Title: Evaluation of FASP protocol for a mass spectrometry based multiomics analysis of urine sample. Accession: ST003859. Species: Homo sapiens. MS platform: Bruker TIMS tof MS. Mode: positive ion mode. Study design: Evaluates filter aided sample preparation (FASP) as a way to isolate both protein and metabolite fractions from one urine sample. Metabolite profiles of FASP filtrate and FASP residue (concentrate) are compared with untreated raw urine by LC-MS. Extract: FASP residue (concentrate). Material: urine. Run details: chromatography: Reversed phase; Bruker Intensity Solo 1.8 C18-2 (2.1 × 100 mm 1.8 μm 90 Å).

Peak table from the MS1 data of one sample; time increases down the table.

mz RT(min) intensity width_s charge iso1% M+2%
497.236 8.39 2.7e3 8 - - -
444.309 8.40 9.2e3 5 1 32 10
362.252 8.41 2.9e3 6 - - -
223.169 8.42 6.1e3 9 - - -
361.138 8.42 4.7e3 6 - - -
457.203 8.42 4.4e3 9 1 25 -
468.203 8.43 6.7e3 7 1 43 14
241.179 8.43 6.0e3 10 - - -
326.231 8.43 4.3e3 6 1 24 -
517.132 8.43 3.3e3 14 - - -
345.273 8.43 2.6e3 5 - - -
211.169 8.44 1.2e4 14 1 18 -
303.194 8.44 1.2e4 8 1 24 -
363.215 8.44 6.2e3 7 - - -
285.184 8.44 5.8e3 8 1 23 -
271.204 8.44 5.2e3 7 1 22 -
237.184 8.44 3.7e3 6 1 22 -
409.182 8.44 3.4e3 7 - - -
450.175 8.44 2.7e3 7 1 28 -
169.122 8.44 2.7e3 6 - - -
519.218 8.44 2.4e3 8 1 30 -
301.160 8.44 2.2e3 5 - - -
374.252 8.44 2.1e3 7 - - -
233.153 8.44 2.1e3 13 - - -
347.169 8.45 6.6e3 7 1 17 -
321.205 8.45 5.6e3 8 1 30 -
153.127 8.45 4.2e3 8 - - -
263.090 8.45 3.9e3 8 - - -
213.090 8.45 3.6e3 8 - - -
289.037 8.45 3.5e3 11 - - -
318.209 8.45 3.2e3 5 1 29 -
514.263 8.45 2.2e3 8 - - -
591.315 8.46 8.7e3 5 1 44 -
369.151 8.46 7.0e3 9 1 26 -
430.330 8.46 5.8e3 8 1 27 -
303.133 8.46 5.2e3 7 1 33 -
383.096 8.46 3.0e3 8 - - -
135.116 8.46 2.8e3 16 - - -
165.090 8.46 2.2e3 7 - - -
321.093 8.47 3.6e3 8 1 18 -
479.226 8.47 3.5e3 14 1 39 -
304.117 8.47 3.1e3 7 - - -
142.064 8.48 4.8e3 8 - - -
62.015 8.48 4.0e3 8 - - -
414.229 8.48 3.2e3 8 - - -
267.073 8.49 7.4e3 8 1 17 -
344.242 8.49 4.2e3 9 - - -
787.361 8.49 3.4e3 6 1 57 23
63.023 8.50 4.6e3 8 - - -
89.038 8.51 4.0e3 8 - - -
541.262 8.51 2.5e3 9 1 40 -
416.263 8.51 2.2e3 6 - - -
253.152 8.52 5.5e3 6 1 16 -
101.071 8.52 5.4e3 7 - - -
332.229 8.52 4.6e3 9 - - -
507.257 8.52 4.3e3 7 1 28 -
142.122 8.52 2.9e3 8 - - -
191.106 8.52 2.6e3 5 - - -
129.065 8.53 9.1e3 8 - - -
349.236 8.53 7.9e3 7 - - -
356.242 8.53 5.7e3 7 1 29 -
552.177 8.53 3.6e3 8 1 35 -
525.267 8.53 3.1e3 7 1 33 -
201.090 8.53 2.8e3 8 - - -
269.088 8.53 2.1e3 8 - - -
317.112 8.53 2.1e3 7 - - -
130.064 8.54 7.5e3 8 1 14 -
354.226 8.54 6.5e3 8 1 20 -
490.262 8.54 5.7e3 8 1 36 -
370.257 8.54 4.9e3 6 1 22 -
350.239 8.54 3.2e3 7 - - -
74.015 8.54 2.2e3 9 - - -
507.221 8.55 4.4e3 8 - - -
84.044 8.55 3.8e3 8 - - -
795.257 8.55 3.0e3 6 1 46 -
209.153 8.55 2.2e3 20 - - -
61.007 8.56 4.7e3 9 - - -
299.199 8.56 3.1e3 9 - - -
255.158 8.56 2.4e3 15 - - -
125.095 8.57 6.9e3 9 - - -
402.283 8.57 4.9e3 6 1 22 -
273.169 8.57 3.1e3 8 - - -
317.210 8.57 2.8e3 10 - - -
173.055 8.57 2.4e3 8 - - -
595.247 8.57 2.3e3 8 - - -
560.325 8.58 7.3e3 9 1 31 10
459.208 8.58 5.4e3 7 1 26 -
685.258 8.58 2.3e3 3 - - -
573.155 8.59 5.5e3 8 - - -
189.090 8.59 5.2e3 8 1 19 -
228.062 8.59 4.9e3 8 - - -
310.697 8.59 3.8e3 5 - - -
238.114 8.59 3.5e3 8 - - -
205.085 8.59 3.3e3 10 - - -
431.187 8.59 2.4e3 16 - - -
247.107 8.60 1.1e4 8 1 25 -
103.054 8.60 6.8e3 8 - - -
646.247 8.60 5.5e3 7 - - -
85.028 8.60 5.4e3 7 - - -
172.075 8.60 5.3e3 8 - - -
453.342 8.60 5.3e3 5 2 58 -
77.038 8.60 3.6e3 8 - - -
51.023 8.60 2.9e3 9 - - -
50.015 8.60 2.7e3 10 - - -
267.194 8.60 2.3e3 9 - - -
458.200 8.61 9.9e3 7 - - -
251.127 8.61 9.3e3 7 - - -
332.241 8.61 8.7e3 6 - - -
464.159 8.61 2.7e3 8 - - -
566.284 8.62 4.0e3 9 - - -
511.252 8.62 2.4e3 7 - - -
342.226 8.63 4.6e3 7 1 24 -
211.093 8.63 2.4e3 7 - - -
412.214 8.64 5.7e3 7 1 34 15
501.206 8.64 4.3e3 7 1 32 -
241.142 8.64 4.1e3 8 - - -
347.220 8.64 2.7e3 7 - - -
329.210 8.64 2.4e3 7 - - -
463.156 8.65 8.7e3 8 - - -
265.142 8.66 6.6e3 7 1 21 -
331.174 8.66 6.0e3 7 - - -
151.075 8.66 5.5e3 7 1 14 -
247.132 8.66 5.5e3 8 - - -
371.166 8.66 4.4e3 8 1 33 -
235.132 8.66 3.8e3 11 1 23 -
53.038 8.66 3.7e3 9 - - -
501.229 8.66 3.2e3 7 - - -
403.231 8.66 3.1e3 6 1 27 -
398.253 8.66 2.6e3 7 1 28 -
191.142 8.66 2.6e3 11 - - -
574.267 8.66 2.4e3 8 1 37 -
647.250 8.66 2.3e3 3 - - -
748.351 8.67 7.6e3 3 1 42 16
303.131 8.67 3.9e3 7 1 22 -
560.305 8.67 6.0e3 6 1 34 -
176.106 8.67 2.5e3 8 - - -
204.086 8.67 2.3e3 10 - - -
471.236 8.68 5.5e3 6 - - -
263.137 8.68 3.6e3 8 - - -
278.101 8.68 3.2e3 8 - - -
565.260 8.69 7.2e3 6 1 34 -
221.127 8.69 4.6e3 8 - - -
277.143 8.69 4.2e3 7 1 25 -
295.153 8.70 7.0e3 7 1 26 -
311.163 8.70 4.0e3 7 1 29 -
466.206 8.71 9.7e3 7 - - -
509.272 8.71 6.1e3 9 1 33 -
203.069 8.71 5.0e3 7 - - -
361.199 8.71 4.9e3 8 1 33 -
367.246 8.71 4.5e3 7 1 22 -
209.117 8.71 3.0e3 9 - - -
440.278 8.71 2.6e3 6 1 29 -
425.141 8.71 2.4e3 9 - - -
537.231 8.71 2.4e3 8 - - -
481.216 8.71 2.2e3 7 - - -
273.159 8.71 2.1e3 5 - - -
295.204 8.72 1.1e4 7 1 30 -
253.153 8.72 1.0e4 7 1 17 -
349.236 8.72 9.1e3 7 1 26 -
603.310 8.72 4.1e3 7 - - -
459.236 8.72 3.6e3 7 1 26 -
292.117 8.72 3.0e3 7 1 30 -
472.239 8.72 2.1e3 7 - - -
197.128 8.73 5.6e3 8 - - -
265.149 8.73 3.9e3 4 2 34 -
411.161 8.73 2.9e3 11 - - -
277.194 8.73 2.2e3 7 - - -
134.096 8.74 1.0e4 8 1 17 -
529.292 8.74 9.7e3 5 1 28 12
511.282 8.74 5.8e3 5 1 39 -
415.231 8.74 4.0e3 8 1 29 -
447.222 8.74 3.3e3 8 - - -
71.049 8.74 2.6e3 8 - - -
195.635 8.74 2.5e3 4 - - -
595.248 8.74 2.1e3 7 - - -
253.179 8.75 6.9e3 8 1 20 -
267.121 8.75 3.5e3 8 1 20 -
271.189 8.75 2.1e3 8 - - -
203.179 8.76 4.1e3 7 1 21 -
305.185 8.76 4.0e3 9 - - -
305.101 8.76 2.2e3 7 - - -
455.221 8.77 8.0e3 6 1 24 8
355.116 8.77 7.4e3 8 1 23 -
363.104 8.77 5.2e3 7 1 19 -
290.174 8.77 5.0e3 7 1 27 -
227.127 8.77 3.9e3 10 - - -
467.209 8.77 2.8e3 8 - - -
239.200 8.77 2.7e3 7 - - -
221.189 8.78 6.0e3 6 - - -
535.190 8.78 5.8e3 9 1 37 -
253.121 8.78 3.2e3 4 1 25 -
133.064 8.79 1.1e4 9 1 13 -
475.158 8.79 1.0e4 9 1 28 -
492.185 8.80 1.0e4 8 1 29 9
424.198 8.80 7.6e3 6 - - -
305.209 8.80 6.6e3 8 1 24 -
481.240 8.80 6.1e3 8 - - -
207.103 8.80 4.7e3 14 - - -
477.261 8.80 4.6e3 11 1 29 -
429.211 8.80 4.5e3 8 - - -
345.204 8.80 3.4e3 9 1 37 -
412.203 8.80 2.5e3 7 - - -
379.210 8.80 2.4e3 7 - - -
393.189 8.80 2.4e3 7 1 27 -
400.268 8.81 7.6e3 6 - - -
239.179 8.81 6.6e3 8 - - -
107.049 8.81 4.7e3 8 - - -
514.263 8.81 4.1e3 8 1 35 -
91.054 8.81 4.0e3 12 - - -
539.247 8.81 2.6e3 9 1 49 -
217.158 8.81 2.6e3 9 - - -
323.209 8.82 2.2e3 8 - - -
60.081 8.83 6.0e3 8 - - -
557.268 8.83 4.6e3 8 - - -
283.165 8.83 4.6e3 11 1 25 -
85.028 8.85 5.8e3 11 - - -
165.090 8.85 3.7e3 9 - - -
751.410 8.85 2.5e3 7 - - -
201.163 8.86 3.6e3 8 - - -
722.317 8.86 3.4e3 4 1 40 -
477.171 8.86 2.7e3 8 - - -
482.245 8.86 2.4e3 8 - - -
213.184 8.86 2.2e3 9 - - -
523.252 8.87 1.0e4 8 1 28 -
363.215 8.87 5.7e3 8 - - -
505.241 8.87 3.2e3 8 1 33 -
279.158 8.87 3.0e3 8 - - -
413.213 8.87 2.8e3 11 - - -
466.315 8.87 2.5e3 7 1 36 -
304.198 8.88 9.2e3 8 - - -
499.242 8.88 2.8e3 8 - - -
95.085 8.88 2.3e3 14 - - -
261.123 8.89 3.4e3 8 1 24 -
744.395 8.89 3.4e3 5 1 61 21
135.116 8.89 3.2e3 6 - - -
61.010 8.89 2.6e3 5 - - -
525.267 8.90 1.1e4 8 - - -
350.239 8.90 3.3e3 9 - - -
171.137 8.90 2.1e3 6 - - -
153.127 8.91 5.6e3 5 1 18 -
489.246 8.91 4.3e3 8 1 40 -
221.153 8.91 4.0e3 12 - - -
203.070 8.91 2.9e3 9 - - -
508.260 8.91 2.7e3 8 - - -
239.163 8.92 5.9e3 11 - - -
541.262 8.92 5.7e3 7 - - -
354.226 8.92 4.5e3 7 1 25 -
219.174 8.92 4.2e3 9 - - -
334.202 8.92 3.7e3 7 - - -
558.288 8.92 3.6e3 7 1 38 -
317.210 8.92 3.3e3 9 - - -
563.244 8.93 7.1e3 7 1 29 -
271.205 8.93 4.7e3 9 1 21 -
513.298 8.93 4.2e3 5 1 32 -
311.199 8.93 4.1e3 7 - - -
601.294 8.93 4.1e3 8 1 38 20
299.199 8.93 2.7e3 8 1 30 -
433.205 8.93 2.6e3 8 1 34 87
472.217 8.93 2.5e3 7 - - -
483.232 8.94 1.0e4 9 - - -
167.106 8.94 4.0e3 8 - - -
257.174 8.94 3.0e3 10 - - -
414.335 8.95 4.7e3 5 1 36 -
217.158 8.95 2.7e3 8 - - -
167.070 8.95 2.1e3 7 - - -
320.148 8.96 6.7e3 7 1 21 -
289.215 8.96 2.6e3 10 - - -
574.265 8.96 2.1e3 7 - - -
507.257 8.97 8.3e3 8 - - -
505.206 8.97 5.7e3 8 1 43 -
492.130 8.97 3.8e3 6 1 27 -
287.199 8.97 3.1e3 10 - - -
545.284 8.97 2.8e3 8 1 22 -
253.194 8.97 2.3e3 10 - - -
565.259 8.98 6.3e3 8 1 36 -
345.187 8.98 5.5e3 13 1 22 14
332.229 8.98 5.0e3 9 - - -
367.246 8.98 4.6e3 7 1 23 -
526.270 8.98 4.2e3 9 - - -
253.143 8.99 3.6e3 11 - - -
237.184 8.99 2.3e3 10 - - -
61.039 9.00 6.7e3 9 - - -
455.187 9.00 6.4e3 9 1 34 -
94.032 9.00 4.3e3 3 - - -
415.195 9.00 4.0e3 10 1 30 -
336.216 9.00 3.5e3 8 - - -
397.184 9.00 3.0e3 10 1 33 -
281.101 9.00 2.7e3 7 - - -
255.195 9.00 2.3e3 10 - - -
273.220 9.00 2.2e3 7 - - -
644.279 9.01 6.5e3 8 1 40 -
343.137 9.01 6.2e3 8 1 21 -
511.252 9.01 5.1e3 8 1 37 -
420.185 9.01 4.7e3 8 1 26 -
326.195 9.01 4.0e3 5 - - -
325.127 9.01 2.2e3 8 - - -
292.191 9.02 7.4e3 7 - - -
468.221 9.02 6.6e3 8 - - -
130.049 9.02 4.5e3 8 - - -
259.096 9.02 4.3e3 9 1 16 -
435.127 9.02 3.1e3 9 1 26 -
307.114 9.02 2.9e3 10 1 27 -
271.164 9.03 8.0e3 8 - - -
249.111 9.03 4.6e3 12 - - -
411.162 9.03 3.7e3 8 - - -
207.101 9.03 2.6e3 9 - - -
484.235 9.03 2.6e3 9 1 47 -
233.153 9.04 2.5e3 9 - - -
927.373 9.05 4.3e3 4 1 43 -
187.147 9.06 2.5e3 11 - - -
360.273 9.06 2.4e3 6 - - -
524.247 9.07 6.5e3 8 1 32 -
321.179 9.07 3.0e3 7 1 23 -
467.198 9.07 2.3e3 9 - - -
404.299 9.07 2.3e3 5 - - -
226.143 9.08 3.4e3 8 - - -
299.236 9.09 5.9e3 8 - - -
423.164 9.09 2.6e3 10 - - -
281.225 9.10 4.3e3 8 1 26 -
533.270 9.10 3.9e3 8 1 38 -
486.172 9.11 4.1e3 10 - - -
288.158 9.12 8.9e3 11 - - -
69.070 9.12 2.8e3 6 - - -
292.157 9.13 5.1e3 8 - - -
491.262 9.13 4.9e3 8 1 35 13
473.251 9.13 4.3e3 8 - - -
381.189 9.14 8.8e3 9 1 24 8
205.158 9.14 6.6e3 8 - - -
257.153 9.14 5.0e3 5 - - -
452.247 9.14 4.6e3 8 1 31 -
88.039 9.14 2.8e3 5 - - -
85.028 9.14 2.5e3 7 - - -
549.265 9.14 2.5e3 8 - - -
67.054 9.14 2.4e3 7 - - -
202.216 9.15 3.8e3 6 1 20 -
81.070 9.15 3.2e3 9 - - -
275.130 9.15 2.4e3 7 - - -
317.245 9.15 2.2e3 10 - - -
751.410 9.16 2.9e3 10 - - -
314.732 9.16 2.5e3 7 - - -
255.158 9.17 9.1e3 9 - - -
623.322 9.17 2.6e3 10 1 34 -
265.143 9.17 2.6e3 9 - - -
509.271 9.17 2.2e3 9 1 44 -
297.220 9.18 7.9e3 8 1 26 -
316.193 9.18 7.4e3 5 1 22 -
326.231 9.18 7.2e3 14 1 20 -
319.225 9.18 4.8e3 11 - - -
94.032 9.18 3.7e3 5 - - -
239.139 9.18 2.5e3 4 - - -
576.263 9.18 2.4e3 9 1 38 -
337.236 9.18 2.2e3 10 - - -
489.246 9.18 7.3e3 5 1 35 -
333.241 9.18 3.3e3 15 1 34 -
585.299 9.18 2.4e3 5 1 46 -
474.256 9.18 2.3e3 7 - - -
290.141 9.18 2.2e3 7 - - -
450.174 9.19 4.7e3 10 - - -
290.268 9.19 3.7e3 6 - - -
1049.528 9.19 3.7e3 4 1 45 26
479.173 9.19 2.8e3 12 - - -
959.481 9.19 2.2e3 5 1 53 -
295.204 9.20 6.8e3 5 1 25 -
272.149 9.20 4.1e3 9 - - -
521.236 9.20 3.7e3 9 - - -
219.173 9.21 4.2e3 6 1 14 -
478.169 9.23 1.1e4 15 - - -
700.387 9.23 1.0e4 7 1 42 13
287.199 9.23 8.0e3 9 1 18 -
317.209 9.23 3.2e3 10 - - -
269.189 9.24 6.2e3 9 1 25 -
311.199 9.24 4.8e3 10 - - -
251.178 9.24 3.4e3 9 1 22 -
1081.516 9.24 2.7e3 3 1 55 20
468.220 9.24 2.5e3 4 - - -
221.080 9.25 6.1e3 9 - - -
389.179 9.25 4.3e3 9 - - -
519.148 9.25 3.5e3 9 1 23 -
222.096 9.25 2.6e3 6 - - -
398.252 9.25 2.4e3 5 - - -
501.138 9.25 2.4e3 9 - - -
536.175 9.25 2.2e3 9 - - -
653.397 9.25 2.2e3 7 - - -
307.095 9.26 3.6e3 9 - - -
440.244 9.26 3.5e3 6 1 29 -
170.060 9.26 3.3e3 9 - - -
233.080 9.26 3.2e3 10 1 22 -
173.059 9.26 2.1e3 10 - - -
262.237 9.27 4.5e3 6 1 30 -
1065.523 9.27 3.2e3 7 - - -
283.205 9.28 3.4e3 11 1 27 -
235.132 9.29 2.6e3 21 - - -
265.106 9.29 2.2e3 8 - - -
223.096 9.30 2.3e3 9 - - -
195.137 9.31 1.1e4 8 - - -
411.161 9.31 1.0e4 8 1 20 -
213.148 9.31 1.0e4 9 1 12 -
315.133 9.31 3.5e3 7 - - -
429.172 9.31 2.8e3 10 1 24 -
503.223 9.31 2.6e3 8 1 32 -
